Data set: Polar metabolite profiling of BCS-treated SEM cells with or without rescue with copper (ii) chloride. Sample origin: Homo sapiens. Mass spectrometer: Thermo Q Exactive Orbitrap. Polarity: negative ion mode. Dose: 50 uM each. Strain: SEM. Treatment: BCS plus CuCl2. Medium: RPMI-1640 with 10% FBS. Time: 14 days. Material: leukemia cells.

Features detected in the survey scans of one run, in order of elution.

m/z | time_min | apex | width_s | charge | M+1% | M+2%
275.165 | 2.18 | 3.5e5 | 7 | 1 | 12 | -
187.007 | 2.18 | 2.2e5 | 7 | - | - | -
527.007 | 2.18 | 2.1e5 | 10 | 1 | 21 | -
349.992 | 2.18 | 1.9e5 | 7 | - | - | -
302.061 | 2.18 | 1.9e5 | 9 | - | - | -
489.025 | 2.18 | 1.8e5 | 7 | - | - | -
233.039 | 2.18 | 1.6e5 | 10 | - | - | -
235.061 | 2.18 | 1.5e5 | 8 | - | - | -
197.118 | 2.18 | 1.4e5 | 13 | - | - | -
225.008 | 2.18 | 1.3e5 | 6 | - | - | -
225.077 | 2.18 | 1.3e5 | 9 | - | - | -
356.027 | 2.20 | 3.5e5 | 8 | 1 | 13 | -
321.001 | 2.20 | 2.7e5 | 9 | - | - | -
438.991 | 2.20 | 1.8e5 | 12 | - | - | -
521.994 | 2.20 | 1.2e5 | 9 | 1 | 20 | 71
519.986 | 2.20 | 1.1e5 | 15 | - | - | -
178.010 | 2.20 | 9.9e5 | 7 | - | - | -
297.062 | 2.20 | 9.8e5 | 6 | - | - | -
182.038 | 2.20 | 9.7e5 | 9 | - | - | -
448.307 | 2.20 | 4.7e5 | 8 | 1 | 29 | -
184.035 | 2.20 | 3.6e5 | 6 | - | - | -
745.561 | 2.20 | 3.4e5 | 27 | - | - | -
184.017 | 2.20 | 3.3e5 | 7 | - | - | -
251.997 | 2.20 | 2.7e5 | 6 | - | - | -
517.989 | 2.20 | 2.7e5 | 9 | - | - | -
150.015 | 2.20 | 2.2e5 | 6 | - | - | -
197.009 | 2.20 | 1.7e5 | 6 | - | - | -
304.040 | 2.20 | 1.7e5 | 6 | - | - | -
343.119 | 2.20 | 1.7e5 | 15 | - | - | -
126.905 | 2.20 | 1.6e5 | 16 | - | - | -
199.983 | 2.20 | 1.4e5 | 12 | - | - | -
197.082 | 2.20 | 1.3e5 | 12 | - | - | -
369.074 | 2.20 | 1.3e5 | 6 | - | - | -
327.124 | 2.20 | 1.1e5 | 15 | - | - | -
261.946 | 2.20 | 1.1e5 | 9 | - | - | -
413.064 | 2.22 | 6.4e5 | 7 | 1 | 25 | 10
366.064 | 2.22 | 3.0e5 | 9 | 1 | 33 | -
312.055 | 2.23 | 1.4e6 | 9 | - | - | -
295.898 | 2.23 | 1.0e6 | 9 | 1 | 11 | 29
237.124 | 2.23 | 5.3e5 | 29 | - | - | -
177.056 | 2.23 | 4.1e5 | 12 | - | - | -
159.103 | 2.23 | 3.6e5 | 9 | - | - | -
201.981 | 2.23 | 2.6e5 | 10 | - | - | -
322.073 | 2.23 | 2.3e5 | 7 | - | - | -
345.135 | 2.23 | 1.7e5 | 10 | - | - | -
260.050 | 2.23 | 1.6e5 | 7 | - | - | -
265.029 | 2.23 | 1.5e5 | 6 | - | - | -
213.113 | 2.23 | 1.5e5 | 18 | - | - | -
183.005 | 2.23 | 1.4e5 | 7 | - | - | -
108.996 | 2.23 | 1.4e5 | 19 | - | - | -
228.023 | 2.23 | 1.3e5 | 6 | - | - | -
330.012 | 2.23 | 1.2e5 | 6 | - | - | -
244.029 | 2.23 | 1.1e5 | 7 | - | - | -
125.007 | 2.23 | 1.1e5 | 7 | - | - | -
268.064 | 2.25 | 1.8e5 | 7 | - | - | -
149.024 | 2.25 | 1.2e6 | 9 | - | - | -
175.098 | 2.25 | 1.1e6 | 7 | - | - | -
145.087 | 2.25 | 6.4e5 | 9 | - | - | -
193.014 | 2.25 | 4.6e5 | 9 | - | - | -
182.989 | 2.25 | 3.5e5 | 28 | - | - | -
317.104 | 2.25 | 2.8e5 | 7 | 1 | 25 | -
391.140 | 2.25 | 2.6e5 | 7 | 1 | 26 | -
345.099 | 2.25 | 1.7e5 | 8 | - | - | -
198.954 | 2.25 | 1.5e5 | 13 | - | - | -
298.065 | 2.25 | 1.3e5 | 7 | - | - | -
211.025 | 2.25 | 1.2e5 | 6 | - | - | -
165.092 | 2.25 | 1.2e5 | 15 | - | - | -
166.051 | 2.25 | 1.1e5 | 13 | - | - | -
215.093 | 2.25 | 1.1e5 | 6 | - | - | -
375.146 | 2.27 | 1.2e6 | 10 | 1 | 23 | -
171.103 | 2.28 | 1.6e6 | 18 | 1 | 12 | -
228.161 | 2.28 | 6.0e5 | 6 | - | - | -
207.012 | 2.28 | 5.5e5 | 7 | - | - | -
199.077 | 2.28 | 3.5e5 | 12 | - | - | -
376.050 | 2.28 | 1.7e5 | 6 | - | - | -
431.229 | 2.28 | 1.6e5 | 5 | - | - | -
191.071 | 2.28 | 1.3e5 | 9 | - | - | -
170.028 | 2.28 | 1.3e5 | 10 | - | - | -
147.045 | 2.28 | 1.2e5 | 7 | - | - | -
513.994 | 2.28 | 1.2e5 | 7 | - | - | -
100.986 | 2.28 | 1.1e5 | 16 | - | - | -
187.134 | 2.28 | 1.1e5 | 12 | - | - | -
245.039 | 2.28 | 1.1e5 | 7 | - | - | -
561.971 | 2.30 | 8.2e5 | 6 | 1 | 27 | 17
515.192 | 2.30 | 5.9e5 | 6 | 1 | 38 | -
547.956 | 2.30 | 5.0e5 | 6 | - | - | -
449.049 | 2.30 | 3.8e5 | 6 | 1 | 20 | -
318.986 | 2.30 | 3.3e5 | 6 | - | - | -
285.126 | 2.30 | 2.7e5 | 4 | - | - | -
335.114 | 2.30 | 1.7e5 | 6 | - | - | -
276.011 | 2.30 | 1.8e6 | 4 | 2 | 29 | -
277.010 | 2.30 | 7.6e5 | 4 | 2 | 34 | -
163.077 | 2.30 | 6.1e5 | 18 | - | - | -
349.203 | 2.30 | 6.0e5 | 27 | - | - | -
182.046 | 2.30 | 5.3e5 | 7 | - | - | -
199.009 | 2.30 | 5.3e5 | 6 | - | - | -
112.985 | 2.30 | 5.0e5 | 31 | - | - | -
295.046 | 2.30 | 4.6e5 | 7 | 1 | 20 | -
127.076 | 2.30 | 3.4e5 | 12 | - | - | -
343.213 | 2.30 | 3.1e5 | 13 | - | - | -
